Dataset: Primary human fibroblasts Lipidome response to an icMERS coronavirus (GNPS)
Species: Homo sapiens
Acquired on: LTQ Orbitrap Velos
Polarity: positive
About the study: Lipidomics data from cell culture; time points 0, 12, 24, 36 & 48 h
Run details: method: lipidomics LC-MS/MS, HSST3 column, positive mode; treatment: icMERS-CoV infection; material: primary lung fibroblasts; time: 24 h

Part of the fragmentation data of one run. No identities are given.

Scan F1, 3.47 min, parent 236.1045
|idx|MZ|RA|
|:---|:---|:---|
|1|97.0885|14|
|2|150.0310|2|
|3|177.0544|2|
|4|178.0622|22|
|5|179.1062|1|
|6|219.1012|26|
|7|236.1040|100|

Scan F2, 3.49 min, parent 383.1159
|idx|MZ|RA|
|:---|:---|:---|
|1|114.0060|12|
|2|117.9373|13|
|3|128.9530|100|
|4|156.9479|55|
|5|164.0300|14|
|6|164.9205|18|
|7|164.9287|17|
|8|191.0394|40|
|9|195.9947|13|
|10|214.0052|50|
|11|237.1360|13|
|12|247.2409|19|
|13|327.0775|63|
|14|378.0334|14|

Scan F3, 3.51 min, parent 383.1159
|idx|MZ|RA|
|:---|:---|:---|
|1|183.2069|9|
|2|203.0439|100|
|3|253.2161|16|
|4|293.1601|5|
|5|295.1946|8|
|6|298.0051|15|
|7|299.2289|6|
|8|323.1414|6|
|9|327.2101|17|
|10|339.0789|12|
|11|355.4052|10|
|12|361.8969|8|
|13|365.3403|61|
|14|366.2052|23|

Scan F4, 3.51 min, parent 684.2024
|idx|MZ|RA|
|:---|:---|:---|
|1|149.0443|30|
|2|167.0547|9|
|3|221.0833|30|
|4|225.0420|30|
|5|239.0941|23|
|6|281.0501|11|
|7|285.0085|22|
|8|299.0607|20|
|9|341.0168|53|
|10|355.0685|62|
|11|359.0273|100|
|12|400.9833|8|
|13|429.0874|37|
|14|475.0006|7|

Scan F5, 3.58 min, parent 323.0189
|idx|MZ|RA|
|:---|:---|:---|
|1|123.0752|9|
|2|142.8898|100|
|3|163.1504|9|
|4|164.1114|7|
|5|193.2211|17|
|6|197.2249|8|
|7|203.1721|12|
|8|208.9801|9|
|9|210.9312|17|
|10|215.1975|8|
|11|235.1469|11|
|12|239.0988|8|
|13|263.1480|29|
|14|306.1585|11|

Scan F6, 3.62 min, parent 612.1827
|idx|MZ|RA|
|:---|:---|:---|
|1|149.0444|21|
|2|221.0834|30|
|3|223.0794|11|
|4|239.0939|17|
|5|285.0086|26|
|6|286.0087|11|
|7|287.0059|19|
|8|299.0608|18|
|9|301.0581|15|
|10|355.0685|62|
|11|356.0694|35|
|12|357.0663|100|
|13|402.9815|14|
|14|417.0338|12|

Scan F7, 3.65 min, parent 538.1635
|idx|MZ|RA|
|:---|:---|:---|
|1|149.0443|100|
|2|151.0409|27|
|3|167.0549|28|
|4|281.0504|50|
|5|282.0503|23|
|6|283.0474|60|
|7|299.0608|89|
|8|300.0612|38|
|9|301.0580|97|
|10|344.9749|17|
|11|345.9753|14|
|12|346.9733|43|
|13|361.0246|21|
|14|417.0332|36|

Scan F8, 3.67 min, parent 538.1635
|idx|MZ|RA|
|:---|:---|:---|
|1|281.0560|7|
|2|282.0614|4|
|3|283.0585|10|
|4|505.1391|30|
|5|521.1586|100|

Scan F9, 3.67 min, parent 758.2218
|idx|MZ|RA|
|:---|:---|:---|
|1|149.0444|63|
|2|167.0549|18|
|3|221.0833|32|
|4|225.0419|30|
|5|239.0939|23|
|6|281.0504|59|
|7|285.0093|13|
|8|299.0609|100|
|9|341.0168|34|
|10|344.9752|21|
|11|355.0688|41|
|12|359.0275|66|
|13|415.0353|48|
|14|429.0877|16|

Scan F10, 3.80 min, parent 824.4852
|idx|MZ|RA|
|:---|:---|:---|
|1|99.0439|21|
|2|111.0437|18|
|3|113.0598|4|
|4|125.0592|8|
|5|129.0540|6|
|6|131.0697|10|
|7|133.0855|100|
|8|137.0591|6|
|9|155.0697|20|
|10|173.0796|5|
|11|175.0953|4|
|12|177.1114|16|

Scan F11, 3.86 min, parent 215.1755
|idx|MZ|RA|
|:---|:---|:---|
|1|74.0620|91|
|2|97.0820|17|
|3|99.0769|8|
|4|116.0881|23|
|5|123.0905|28|
|6|138.0992|69|
|7|155.1109|9|
|8|156.1211|100|
|9|157.0379|7|
|10|159.1299|16|
|11|182.1272|30|
|12|185.1505|12|
|13|197.1251|17|
|14|198.1208|18|

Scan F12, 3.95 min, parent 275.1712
|idx|MZ|RA|
|:---|:---|:---|
|1|106.8877|13|
|2|111.0806|12|
|3|112.0828|13|
|4|113.0591|23|
|5|114.0631|19|
|6|171.1124|32|
|7|194.1249|45|
|8|212.1353|40|
|9|217.1191|9|
|10|222.1191|34|
|11|233.1112|10|
|12|240.1301|100|
|13|257.1151|10|
|14|258.1413|17|

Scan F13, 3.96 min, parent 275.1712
|idx|MZ|RA|
|:---|:---|:---|
|1|59.0589|84|
|2|215.2686|4|
|3|233.2828|5|
|4|239.0598|5|
|5|240.2454|22|
|6|257.1905|32|
|7|258.1606|100|

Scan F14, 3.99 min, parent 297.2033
|idx|MZ|RA|
|:---|:---|:---|
|1|151.0724|16|
|2|165.0880|46|
|3|195.0984|100|
|4|227.1246|62|
|5|297.2027|25|

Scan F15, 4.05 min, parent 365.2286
|idx|MZ|RA|
|:---|:---|:---|
|1|100.1120|44|
|2|114.0544|54|
|3|121.0217|37|
|4|123.0796|50|
|5|151.0723|100|
|6|183.0980|73|
|7|195.0993|74|
|8|233.1493|38|
|9|277.1408|46|
|10|291.1174|42|
|11|305.1704|68|
|12|307.1121|67|
|13|307.1497|68|
|14|347.1429|47|

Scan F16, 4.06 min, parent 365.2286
|idx|MZ|RA|
|:---|:---|:---|
|1|209.0896|10|
|2|248.0634|9|
|3|252.1885|10|
|4|301.3120|10|
|5|302.2457|25|
|6|305.2549|44|
|7|307.2662|31|
|8|319.2024|15|
|9|329.1690|13|
|10|330.1156|15|
|11|333.2352|29|
|12|347.2059|100|
|13|348.1972|19|
|14|356.1101|12|

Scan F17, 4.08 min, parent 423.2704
|idx|MZ|RA|
|:---|:---|:---|
|1|239.1744|20|
|2|253.2343|15|
|3|275.2333|10|
|4|321.3336|11|
|5|329.4086|13|
|6|349.3363|17|
|7|353.3447|10|
|8|363.3694|46|
|9|365.4032|25|
|10|387.3246|25|
|11|391.2416|46|
|12|405.3351|100|
|13|406.2611|18|
|14|414.7783|89|

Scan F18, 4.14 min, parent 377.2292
|idx|MZ|RA|
|:---|:---|:---|
|1|197.1632|29|
|2|227.1488|13|
|3|239.1300|21|
|4|251.2410|14|
|5|303.2432|11|
|6|317.1089|12|
|7|319.1996|14|
|8|329.2144|12|
|9|332.9098|14|
|10|345.2728|100|
|11|354.7913|11|
|12|359.2845|68|
|13|360.1331|11|
|14|368.6956|40|

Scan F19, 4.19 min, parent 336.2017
|idx|MZ|RA|
|:---|:---|:---|
|1|101.0306|7|
|2|115.0919|20|
|3|123.0369|40|
|4|169.1155|10|
|5|173.0796|8|
|6|201.0391|17|
|7|242.9990|7|
|8|251.0466|10|
|9|261.1665|16|
|10|278.1842|6|
|11|291.2030|20|
|12|301.2552|45|
|13|318.1710|36|
|14|319.1640|100|

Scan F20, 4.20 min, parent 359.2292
|idx|MZ|RA|
|:---|:---|:---|
|1|123.0413|91|
|2|137.0569|45|
|3|139.0721|7|
|4|143.1175|100|
|5|165.0509|7|
|6|179.0675|11|
|7|197.0776|57|
|8|197.1141|10|
|9|211.0932|63|
|10|255.1192|12|
|11|269.1358|7|
|12|271.1132|34|
|13|271.1500|10|
|14|285.1300|28|

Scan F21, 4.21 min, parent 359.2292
|idx|MZ|RA|
|:---|:---|:---|
|1|122.9939|4|
|2|143.0633|100|
|3|197.0777|6|
|4|211.0683|10|
|5|271.1296|14|
|6|285.1660|10|
|7|341.2389|7|

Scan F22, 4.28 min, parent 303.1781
|idx|MZ|RA|
|:---|:---|:---|
|1|141.1862|6|
|2|155.1173|7|
|3|183.2062|7|
|4|216.1874|14|
|5|229.1761|10|
|6|239.2720|12|
|7|240.3022|6|
|8|257.1847|11|
|9|259.2408|6|
|10|261.2547|7|
|11|268.3138|13|
|12|271.1512|100|
|13|285.2293|59|
|14|286.2676|24|

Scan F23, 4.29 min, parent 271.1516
|idx|MZ|RA|
|:---|:---|:---|
|1|163.0724|100|
|2|165.0880|10|
|3|195.0984|100|
|4|241.1402|4|
|5|271.1480|6|

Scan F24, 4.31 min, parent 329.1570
|idx|MZ|RA|
|:---|:---|:---|
|1|123.0116|9|
|2|137.0015|27|
|3|137.9794|5|
|4|181.0529|20|
|5|183.0393|30|
|6|195.0424|18|
|7|197.0784|31|
|8|237.1708|4|
|9|239.0689|6|
|10|253.1025|6|
|11|255.1278|100|
|12|269.1443|4|
|13|311.1927|5|

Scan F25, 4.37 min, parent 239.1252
|idx|MZ|RA|
|:---|:---|:---|
|1|163.0890|100|
|2|209.1270|22|
|3|221.1231|14|

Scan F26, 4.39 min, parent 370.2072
|idx|MZ|RA|
|:---|:---|:---|
|1|133.0862|7|
|2|177.1421|15|
|3|221.1119|6|
|4|265.1816|22|
|5|353.2114|100|
|6|353.8587|4|

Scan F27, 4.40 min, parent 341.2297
|idx|MZ|RA|
|:---|:---|:---|
|1|165.0879|24|
|2|195.0983|100|
|3|271.1508|25|
|4|277.1766|8|
|5|309.2025|6|
|6|341.2278|18|

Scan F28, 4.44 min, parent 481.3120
|idx|MZ|RA|
|:---|:---|:---|
|1|156.9448|32|
|2|181.0948|10|
|3|215.1176|12|
|4|353.2463|21|
|5|369.2964|100|
|6|387.1769|90|
|7|393.1436|13|
|8|405.1906|97|
|9|423.2797|54|
|10|449.2462|15|
|11|463.3448|62|
|12|464.2942|17|
|13|472.7482|85|
|14|473.4155|14|

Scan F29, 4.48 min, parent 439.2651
|idx|MZ|RA|
|:---|:---|:---|
|1|267.1883|20|
|2|281.1832|18|
|3|307.2432|28|
|4|325.1434|21|
|5|339.3106|19|
|6|351.3069|19|
|7|363.2952|42|
|8|365.1659|29|
|9|375.2610|20|
|10|379.2969|67|
|11|381.2146|65|
|12|407.2891|49|
|13|409.3363|20|
|14|421.2425|100|

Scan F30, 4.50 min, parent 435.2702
|idx|MZ|RA|
|:---|:---|:---|
|1|210.9521|17|
|2|269.3260|21|
|3|320.8969|26|
|4|322.8911|75|
|5|325.0744|26|
|6|329.3549|14|
|7|361.2568|27|
|8|375.3495|17|
|9|377.3004|21|
|10|403.3154|24|
|11|417.2894|100|
|12|418.3607|18|
|13|426.1711|17|
|14|426.8126|47|

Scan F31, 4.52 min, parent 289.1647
|idx|MZ|RA|
|:---|:---|:---|
|1|171.0959|20|
|2|200.9120|13|
|3|213.1729|14|
|4|229.2043|10|
|5|231.1542|17|
|6|243.2615|10|
|7|247.1686|8|
|8|253.0830|10|
|9|254.2081|16|
|10|257.2023|26|
|11|259.0503|8|
|12|261.2284|15|
|13|271.0663|100|
|14|272.1673|84|

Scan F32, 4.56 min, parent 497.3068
|idx|MZ|RA|
|:---|:---|:---|
|1|151.0723|30|
|2|163.0723|31|
|3|165.0879|12|
|4|195.0983|100|
|5|207.0983|7|
|6|209.1138|4|
|7|227.1245|10|
|8|239.1245|32|
|9|241.1399|6|
|10|271.1508|16|

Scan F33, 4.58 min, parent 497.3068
|idx|MZ|RA|
|:---|:---|:---|
|1|195.0751|8|
|2|239.0924|9|
|3|271.1491|30|
|4|315.1984|14|
|5|433.2407|9|
|6|439.2828|4|
|7|465.3356|100|
|8|488.4660|11|

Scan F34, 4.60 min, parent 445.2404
|idx|MZ|RA|
|:---|:---|:---|
|1|137.0196|13|
|2|181.0577|31|
|3|183.0454|8|
|4|195.0836|65|
|5|237.1311|11|
|6|239.1067|16|
|7|253.1469|66|
|8|255.1385|10|
|9|297.1900|6|
|10|311.2258|36|
|11|313.1903|46|
|12|371.2357|100|
|13|427.3206|8|
|14|429.1494|50|

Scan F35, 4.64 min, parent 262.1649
|idx|MZ|RA|
|:---|:---|:---|
|1|95.0764|4|
|2|97.0908|6|
|3|113.0515|9|
|4|127.0963|16|
|5|171.1547|5|
|6|185.1886|9|
|7|209.1963|5|
|8|217.1737|23|
|9|218.1107|4|
|10|227.0476|100|
|11|230.2010|6|
|12|244.1926|34|
|13|245.1425|72|

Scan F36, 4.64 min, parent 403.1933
|idx|MZ|RA|
|:---|:---|:---|
|1|123.0414|55|
|2|137.0569|47|
|3|139.0726|10|
|4|181.0830|26|
|5|183.0623|27|
|6|195.0985|31|
|7|197.0778|74|
|8|197.1141|16|
|9|211.0933|30|
|10|255.1196|83|
|11|271.1136|31|
|12|271.1508|10|
|13|329.1568|50|
|14|403.1970|100|

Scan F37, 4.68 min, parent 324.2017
|idx|MZ|RA|
|:---|:---|:---|
|1|96.9319|13|
|2|138.0959|14|
|3|140.1431|46|
|4|141.1445|12|
|5|165.0874|22|
|6|169.0861|16|
|7|180.1118|15|
|8|216.1530|13|
|9|253.1770|52|
|10|255.1081|14|
|11|277.1927|38|
|12|293.1324|45|
|13|306.1673|36|
|14|306.2532|100|

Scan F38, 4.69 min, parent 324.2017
|idx|MZ|RA|
|:---|:---|:---|
|1|138.1774|6|
|2|210.1016|5|
|3|235.1504|7|
|4|250.1407|7|
|5|253.2696|14|
|6|254.2199|8|
|7|264.2297|11|
|8|277.1670|7|
|9|289.2698|12|
|10|292.1588|14|
|11|305.3165|5|
|12|306.2306|100|
|13|307.2483|20|
|14|324.2052|23|

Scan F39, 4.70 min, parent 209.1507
|idx|MZ|RA|
|:---|:---|:---|
|1|127.0726|6|
|2|139.0725|89|
|3|180.1242|4|
|4|209.1506|100|

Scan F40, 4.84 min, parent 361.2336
|idx|MZ|RA|
|:---|:---|:---|
|1|155.1652|31|
|2|197.0966|52|
|3|211.1790|39|
|4|213.0608|27|
|5|229.1860|31|
|6|255.1225|66|
|7|269.2784|30|
|8|271.1372|45|
|9|287.1773|63|
|10|298.2114|16|
|11|326.3240|23|
|12|329.2549|55|
|13|343.2475|100|
|14|344.1895|41|

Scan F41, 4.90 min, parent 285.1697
|idx|MZ|RA|
|:---|:---|:---|
|1|123.0541|6|
|2|138.1507|7|
|3|167.0581|8|
|4|183.1512|7|
|5|197.1472|8|
|6|211.0805|8|
|7|225.1818|11|
|8|227.1413|9|
|9|239.1139|36|
|10|243.1180|6|
|11|249.1412|9|
|12|253.1697|100|
|13|267.1321|89|
|14|268.1931|7|

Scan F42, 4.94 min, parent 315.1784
|idx|MZ|RA|
|:---|:---|:---|
|1|163.0723|100|
|2|177.0879|14|
|3|207.0983|13|
|4|209.1138|10|
|5|239.1246|45|

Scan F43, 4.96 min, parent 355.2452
|idx|MZ|RA|
|:---|:---|:---|
|1|165.0879|40|
|2|195.0983|100|
|3|241.1401|46|
|4|247.1659|4|
|5|277.1765|7|
|6|285.1664|11|
|7|309.2026|4|
|8|355.2442|19|

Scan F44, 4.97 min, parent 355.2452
|idx|MZ|RA|
|:---|:---|:---|
|1|165.0789|5|
|2|195.1248|55|
|3|209.0935|5|
|4|241.1483|100|
|5|241.8199|6|
|6|277.2175|15|
|7|285.2062|84|
|8|309.2335|5|
|9|323.2156|7|
|10|337.2425|7|

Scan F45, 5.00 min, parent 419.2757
|idx|MZ|RA|
|:---|:---|:---|
|1|197.1796|35|
|2|213.0715|46|
|3|253.2487|29|
|4|255.1693|63|
|5|269.2163|32|
|6|271.1467|61|
|7|275.1519|36|
|8|287.1396|60|
|9|315.3456|31|
|10|329.2322|44|
|11|345.2191|100|
|12|387.2907|47|
|13|389.2629|33|
|14|401.3090|66|

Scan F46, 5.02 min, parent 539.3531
|idx|MZ|RA|
|:---|:---|:---|
|1|123.0515|13|
|2|157.0173|8|
|3|181.0772|27|
|4|215.0482|68|
|5|409.2685|12|
|6|411.4012|11|
|7|427.2702|13|
|8|445.2180|79|
|9|463.3043|100|
|10|481.3792|35|
|11|506.1323|22|
|12|521.4006|25|
|13|522.2224|72|
|14|530.6366|8|

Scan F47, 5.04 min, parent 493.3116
|idx|MZ|RA|
|:---|:---|:---|
|1|197.0786|19|
|2|271.1065|18|
|3|285.2243|22|
|4|287.1266|25|
|5|345.2568|19|
|6|399.4642|24|
|7|405.3134|25|
|8|417.3793|40|
|9|419.3220|65|
|10|435.3310|98|
|11|461.3001|51|
|12|475.3233|100|
|13|484.4144|33|
|14|485.0395|21|

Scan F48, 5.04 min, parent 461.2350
|idx|MZ|RA|
|:---|:---|:---|
|1|123.0413|28|
|2|137.0569|28|
|3|181.0830|44|
|4|183.0622|17|
|5|195.0985|57|
|6|197.0777|20|
|7|237.1453|15|
|8|253.1404|25|
|9|255.1195|95|
|10|269.1350|38|
|11|313.1614|26|
|12|329.1570|28|
|13|387.2005|31|
|14|461.2336|100|

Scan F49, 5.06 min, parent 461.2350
|idx|MZ|RA|
|:---|:---|:---|
|1|137.0032|10|
|2|181.0410|19|
|3|195.0267|41|
|4|197.0304|15|
|5|237.1084|16|
|6|253.1995|22|
|7|255.0893|80|
|8|269.1129|46|
|9|313.1722|37|
|10|329.2257|41|
|11|369.1848|15|
|12|387.2245|100|
|13|429.2599|14|
|14|443.3578|12|

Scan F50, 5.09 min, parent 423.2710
|idx|MZ|RA|
|:---|:---|:---|
|1|213.0779|9|
|2|215.1227|8|
|3|311.1735|8|
|4|329.2529|10|
|5|347.1571|100|
|6|349.2545|5|
|7|363.1978|7|
|8|365.2022|61|
|9|391.1439|10|
|10|405.2260|40|
|11|406.1880|4|

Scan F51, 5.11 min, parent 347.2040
|idx|MZ|RA|
|:---|:---|:---|
|1|109.0635|21|
|2|113.0593|41|
|3|123.0404|18|
|4|123.0804|40|
|5|140.1429|35|
|6|219.1368|32|
|7|243.1323|54|
|8|270.1683|23|
|9|275.1580|100|
|10|287.1588|56|
|11|289.1401|26|
|12|304.1852|17|
|13|329.1679|20|
|14|329.2137|20|

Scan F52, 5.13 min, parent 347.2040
|idx|MZ|RA|
|:---|:---|:---|
|1|123.0921|8|
|2|219.2080|10|
|3|273.1717|11|
|4|275.2781|11|
|5|287.1259|13|
|6|289.1634|15|
|7|301.2704|12|
|8|304.2198|8|
|9|311.2560|9|
|10|312.2345|9|
|11|315.1946|37|
|12|329.2545|100|
|13|330.1801|41|
|14|338.3183|13|

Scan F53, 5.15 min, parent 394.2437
|idx|MZ|RA|
|:---|:---|:---|
|1|95.0857|5|
|2|97.0642|11|
|3|99.0438|10|
|4|99.0806|4|
|5|101.0597|5|
|6|123.0801|9|
|7|131.0696|4|
|8|135.0801|32|
|9|140.1430|7|
|10|209.1164|100|
|11|233.1500|27|
|12|234.1536|23|
|13|266.2102|5|
|14|376.2149|6|

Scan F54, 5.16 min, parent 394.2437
|idx|MZ|RA|
|:---|:---|:---|
|1|97.0289|5|
|2|111.1220|5|
|3|113.0637|5|
|4|123.0325|6|
|5|141.0746|5|
|6|157.0934|5|
|7|209.0932|16|
|8|334.2184|5|
|9|343.2279|6|
|10|359.3114|9|
|11|362.3521|5|
|12|364.2864|6|
|13|376.2827|36|
|14|377.2352|100|

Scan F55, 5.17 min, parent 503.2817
|idx|MZ|RA|
|:---|:---|:---|
|1|137.0568|9|
|2|139.0725|9|
|3|181.0830|22|
|4|195.0984|46|
|5|197.1142|11|
|6|239.1247|21|
|7|253.1403|57|
|8|255.1194|10|
|9|297.1662|20|
|10|311.1819|58|
|11|369.2238|18|
|12|371.2034|24|
|13|429.2442|39|
|14|503.2809|100|

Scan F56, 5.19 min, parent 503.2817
|idx|MZ|RA|
|:---|:---|:---|
|1|181.0303|14|
|2|195.0598|47|
|3|239.1461|14|
|4|253.0981|69|
|5|297.1348|13|
|6|311.1905|76|
|7|365.2609|11|
|8|369.2411|39|
|9|371.2217|36|
|10|383.3084|10|
|11|429.2729|100|
|12|443.2686|15|
|13|471.2630|10|
|14|485.2932|10|

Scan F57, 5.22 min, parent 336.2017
|idx|MZ|RA|
|:---|:---|:---|
|1|97.0565|8|
|2|101.1408|9|
|3|113.0890|9|
|4|115.1016|8|
|5|123.0966|14|
|6|140.1214|6|
|7|236.2304|6|
|8|245.2019|7|
|9|262.2780|7|
|10|273.2386|6|
|11|301.2405|26|
|12|304.1927|8|
|13|318.2299|100|
|14|319.2162|47|

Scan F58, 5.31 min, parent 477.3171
|idx|MZ|RA|
|:---|:---|:---|
|1|255.1667|70|
|2|269.1945|51|
|3|271.1584|82|
|4|285.2596|54|
|5|329.2555|47|
|6|345.2654|55|
|7|383.3233|38|
|8|401.4168|41|
|9|403.2621|100|
|10|419.3461|53|
|11|445.3987|57|
|12|459.3056|91|
|13|460.3953|40|
|14|477.3119|66|

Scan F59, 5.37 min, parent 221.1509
|idx|MZ|RA|
|:---|:---|:---|
|1|123.1094|5|
|2|151.0337|13|
|3|161.1336|45|
|4|163.0681|14|
|5|175.2085|10|
|6|179.1668|23|
|7|185.1799|5|
|8|193.1811|6|
|9|203.1137|100|

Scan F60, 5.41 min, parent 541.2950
|idx|MZ|RA|
|:---|:---|:---|
|1|151.0724|7|
|2|163.0724|100|
|3|165.0879|12|
|4|177.0880|11|
|5|195.0984|91|
|6|207.0983|13|
|7|209.1139|8|
|8|239.1246|38|
|9|241.1402|5|

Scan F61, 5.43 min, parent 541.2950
|idx|MZ|RA|
|:---|:---|:---|
|1|195.0898|5|
|2|239.1337|13|
|3|271.1296|11|
|4|315.1854|19|
|5|477.3404|5|
|6|509.3348|100|

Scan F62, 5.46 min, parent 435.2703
|idx|MZ|RA|
|:---|:---|:---|
|1|98.9839|69|
|2|139.0732|7|
|3|143.1174|100|
|4|151.0720|11|
|5|155.1173|10|
|6|183.0978|10|
|7|195.0978|9|
|8|209.1501|8|
|9|210.9501|14|
|10|212.9463|5|
|11|221.1502|51|
|12|233.1498|38|
|13|281.1819|13|
|14|293.1822|50|

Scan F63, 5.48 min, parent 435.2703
|idx|MZ|RA|
|:---|:---|:---|
|1|143.1892|29|
|2|221.1855|24|
|3|253.2647|29|
|4|265.1896|52|
|5|281.1439|100|
|6|293.1300|75|
|7|321.0305|23|
|8|322.9827|73|
|9|324.9605|25|
|10|365.3114|39|
|11|377.2629|39|
|12|403.2985|96|
|13|417.3841|87|
|14|418.3708|26|

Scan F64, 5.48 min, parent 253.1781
|idx|MZ|RA|
|:---|:---|:---|
|1|113.0595|6|
|2|123.0802|4|
|3|151.0723|100|
|4|183.0983|74|
|5|195.1004|5|
|6|221.1503|7|
|7|235.1319|6|
|8|235.1685|6|
|9|253.1766|30|

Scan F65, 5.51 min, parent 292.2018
|idx|MZ|RA|
|:---|:---|:---|
|1|209.1019|63|
|2|218.1975|15|
|3|221.2729|63|
|4|222.2108|16|
|5|232.2484|11|
|6|233.2018|10|
|7|234.1795|12|
|8|246.2367|11|
|9|256.2359|7|
|10|257.1469|6|
|11|260.2291|15|
|12|273.2913|13|
|13|274.1893|100|
|14|275.2570|52|

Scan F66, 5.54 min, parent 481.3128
|idx|MZ|RA|
|:---|:---|:---|
|1|157.1445|5|
|2|215.0613|6|
|3|369.2964|4|
|4|387.2794|10|
|5|405.2676|100|
|6|421.2889|10|
|7|423.2715|73|
|8|449.1132|7|
|9|463.3377|16|
|10|481.3094|14|

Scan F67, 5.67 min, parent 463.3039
|idx|MZ|RA|
|:---|:---|:---|
|1|255.0887|11|
|2|315.1509|11|
|3|359.2140|22|
|4|369.2981|17|
|5|387.2702|22|
|6|389.3392|15|
|7|403.3493|13|
|8|405.2682|74|
|9|431.2351|45|
|10|433.3353|34|
|11|444.4716|11|
|12|445.4180|87|
|13|446.1620|100|
|14|454.6862|18|

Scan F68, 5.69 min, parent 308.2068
|idx|MZ|RA|
|:---|:---|:---|
|1|164.1561|10|
|2|180.1773|4|
|3|232.2783|4|
|4|248.2948|7|
|5|250.2195|11|
|6|252.2339|5|
|7|262.3120|5|
|8|272.2308|11|
|9|276.3172|12|
|10|290.2368|100|
|11|291.2433|32|

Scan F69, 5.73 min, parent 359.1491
|idx|MZ|RA|
|:---|:---|:---|
|1|91.0524|16|
|2|97.0227|9|
|3|105.0324|4|
|4|127.0197|23|
|5|145.0188|15|
|6|219.0407|7|
|7|231.1256|7|
|8|249.0959|34|
|9|251.1052|100|
|10|267.0775|55|
|11|283.0976|5|
|12|341.1634|48|

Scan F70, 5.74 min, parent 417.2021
|idx|MZ|RA|
|:---|:---|:---|
|1|197.1030|17|
|2|255.2241|14|
|3|315.1674|15|
|4|329.2121|40|
|5|343.2228|15|
|6|347.1502|23|
|7|359.2553|16|
|8|371.2352|17|
|9|381.3665|17|
|10|382.1993|26|
|11|385.1737|30|
|12|398.4187|16|
|13|399.2519|100|
|14|400.2450|32|

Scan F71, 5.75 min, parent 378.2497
|idx|MZ|RA|
|:---|:---|:---|
|1|97.0648|65|
|2|99.0440|75|
|3|101.0595|38|
|4|109.0638|27|
|5|111.0804|42|
|6|113.0594|100|
|7|115.0754|40|
|8|123.0802|50|
|9|157.0853|29|
|10|199.1219|41|
|11|292.2027|26|
|12|303.1978|29|
|13|360.1717|27|
|14|360.2245|54|

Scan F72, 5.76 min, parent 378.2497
|idx|MZ|RA|
|:---|:---|:---|
|1|97.0586|10|
|2|99.0904|9|
|3|113.0321|13|
|4|123.0438|11|
|5|137.0889|7|
|6|157.0901|14|
|7|292.2279|12|
|8|303.1812|8|
|9|332.2300|8|
|10|333.2270|8|
|11|343.2156|17|
|12|346.2347|13|
|13|360.2603|75|
|14|361.1451|100|

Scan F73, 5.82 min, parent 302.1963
|idx|MZ|RA|
|:---|:---|:---|
|1|95.1106|4|
|2|97.0539|11|
|3|102.1081|4|
|4|157.0562|11|
|5|167.1391|7|
|6|227.2504|7|
|7|239.2352|8|
|8|246.0656|12|
|9|267.2393|22|
|10|270.2264|7|
|11|275.2373|15|
|12|285.2108|100|

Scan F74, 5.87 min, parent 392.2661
|idx|MZ|RA|
|:---|:---|:---|
|1|97.0645|6|
|2|99.0439|8|
|3|111.0801|5|
|4|113.0594|7|
|5|149.0226|9|
|6|150.0263|6|
|7|287.1595|6|
|8|289.2010|42|
|9|290.2039|38|
|10|307.2118|100|
|11|308.2153|79|
|12|334.2111|8|
|13|373.2585|32|
|14|374.2626|42|

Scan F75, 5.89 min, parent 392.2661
|idx|MZ|RA|
|:---|:---|:---|
|1|113.0193|6|
|2|148.9929|6|
|3|289.2005|42|
|4|290.1671|22|
|5|307.2352|20|
|6|308.2849|9|
|7|329.1127|12|
|8|334.3117|5|
|9|341.3161|5|
|10|357.2862|5|
|11|360.3301|6|
|12|373.3176|100|
|13|374.2802|76|
|14|375.1893|21|

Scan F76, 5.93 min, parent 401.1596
|idx|MZ|RA|
|:---|:---|:---|
|1|119.0057|4|
|2|265.1019|100|
|3|371.2292|14|
|4|383.1747|88|

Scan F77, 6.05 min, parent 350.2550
|idx|MZ|RA|
|:---|:---|:---|
|1|97.0645|6|
|2|101.0591|6|
|3|102.0907|8|
|4|113.0592|9|
|5|123.0802|8|
|6|140.1430|31|
|7|149.0601|7|
|8|250.0809|6|
|9|266.1490|29|
|10|292.2010|100|
|11|293.1870|5|
|12|318.1781|8|
|13|332.1862|23|
|14|350.2597|20|

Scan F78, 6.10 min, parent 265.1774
|idx|MZ|RA|
|:---|:---|:---|
|1|123.1341|5|
|2|137.0497|7|
|3|149.0864|15|
|4|195.1186|18|
|5|205.2129|12|
|6|207.1940|10|
|7|209.1679|4|
|8|219.1754|21|
|9|223.1653|9|
|10|233.1814|48|
|11|234.1983|6|
|12|237.2109|9|
|13|247.1836|100|
|14|248.1694|5|

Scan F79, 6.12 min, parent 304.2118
|idx|MZ|RA|
|:---|:---|:---|
|1|113.0683|8|
|2|148.1589|22|
|3|169.1569|17|
|4|211.1717|76|
|5|233.2376|8|
|6|237.2213|15|
|7|244.2103|9|
|8|251.2891|20|
|9|258.2781|8|
|10|268.2784|10|
|11|269.2766|25|
|12|272.2466|12|
|13|286.2745|100|
|14|287.2719|83|

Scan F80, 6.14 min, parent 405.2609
|idx|MZ|RA|
|:---|:---|:---|
|1|331.2973|19|
|2|341.2934|10|
|3|342.1935|18|
|4|345.2374|25|
|5|347.3117|20|
|6|359.1559|49|
|7|360.2083|91|
|8|369.3837|15|
|9|370.4491|11|
|10|373.2410|37|
|11|386.4709|10|
|12|387.3219|87|
|13|388.2919|100|
|14|396.8486|38|

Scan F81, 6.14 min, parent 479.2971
|idx|MZ|RA|
|:---|:---|:---|
|1|102.1275|16|
|2|143.1174|78|
|3|151.0721|8|
|4|155.1172|12|
|5|199.1319|8|
|6|221.1501|41|
|7|233.1500|100|
|8|265.1764|10|
|9|276.1554|12|
|10|292.2011|12|
|11|293.1821|8|
|12|305.1824|23|
|13|375.2600|20|
|14|392.2730|26|

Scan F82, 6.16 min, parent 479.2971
|idx|MZ|RA|
|:---|:---|:---|
|1|233.2555|16|
|2|265.2332|17|
|3|293.2124|22|
|4|325.2398|24|
|5|337.2655|32|
|6|375.2980|59|
|7|391.3294|56|
|8|392.3136|100|
|9|403.3802|21|
|10|415.3128|24|
|11|421.3017|31|
|12|438.9443|24|
|13|447.3377|69|
|14|461.3740|37|

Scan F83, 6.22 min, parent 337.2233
|idx|MZ|RA|
|:---|:---|:---|
|1|277.1964|5|
|2|292.2552|5|
|3|305.1559|11|
|4|319.2424|29|
|5|320.2106|100|

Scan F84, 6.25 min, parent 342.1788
|idx|MZ|RA|
|:---|:---|:---|
|1|213.1419|6|
|2|241.2729|4|
|3|258.2224|5|
|4|266.2433|4|
|5|282.1188|8|
|6|296.1026|6|
|7|297.2715|13|
|8|306.2993|7|
|9|307.1953|15|
|10|310.3082|19|
|11|324.2175|46|
|12|325.1603|100|

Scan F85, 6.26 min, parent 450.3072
|idx|MZ|RA|
|:---|:---|:---|
|1|97.0645|5|
|2|290.2045|7|
|3|292.2011|31|
|4|307.2124|7|
|5|308.2151|15|
|6|374.2625|15|
|7|391.2686|13|
|8|392.2730|100|
|9|450.3019|8|

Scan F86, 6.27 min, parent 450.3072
|idx|MZ|RA|
|:---|:---|:---|
|1|391.2928|29|
|2|392.2890|100|
|3|432.3279|12|
|4|433.1949|9|
|5|441.4987|6|

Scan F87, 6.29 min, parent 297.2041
|idx|MZ|RA|
|:---|:---|:---|
|1|102.0830|8|
|2|195.1473|6|
|3|196.0960|100|
|4|196.8019|8|
|5|227.2262|4|
|6|237.1639|4|
|7|253.1926|22|
|8|265.2116|31|
|9|279.2212|24|

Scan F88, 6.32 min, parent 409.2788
|idx|MZ|RA|
|:---|:---|:---|
|1|181.0827|15|
|2|195.0986|18|
|3|237.1090|14|
|4|260.1508|44|
|5|261.1546|68|
|6|277.1395|22|
|7|292.1985|43|
|8|293.2043|58|
|9|333.2349|26|
|10|335.1824|24|
|11|349.1971|29|
|12|351.2113|16|
|13|361.2328|25|
|14|362.2381|100|

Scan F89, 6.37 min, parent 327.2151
|idx|MZ|RA|
|:---|:---|:---|
|1|123.0209|4|
|2|201.0822|5|
|3|239.1754|5|
|4|250.9878|12|
|5|253.1691|6|
|6|267.0439|10|
|7|291.2198|5|
|8|295.1508|100|
|9|299.1546|5|
|10|309.1419|38|

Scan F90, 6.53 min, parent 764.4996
|idx|MZ|RA|
|:---|:---|:---|
|1|199.0546|19|
|2|331.1560|9|
|3|375.1669|5|
|4|577.4165|6|
|5|595.4152|7|
|6|665.4781|11|
|7|682.8744|9|
|8|683.5101|100|

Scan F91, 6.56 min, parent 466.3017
|idx|MZ|RA|
|:---|:---|:---|
|1|379.3924|11|
|2|390.3015|12|
|3|392.3779|25|
|4|393.3751|23|
|5|403.4284|11|
|6|406.3516|11|
|7|407.3915|10|
|8|408.3238|69|
|9|419.3344|55|
|10|421.2976|11|
|11|431.4290|12|
|12|434.3827|21|
|13|448.3300|100|
|14|449.2949|93|
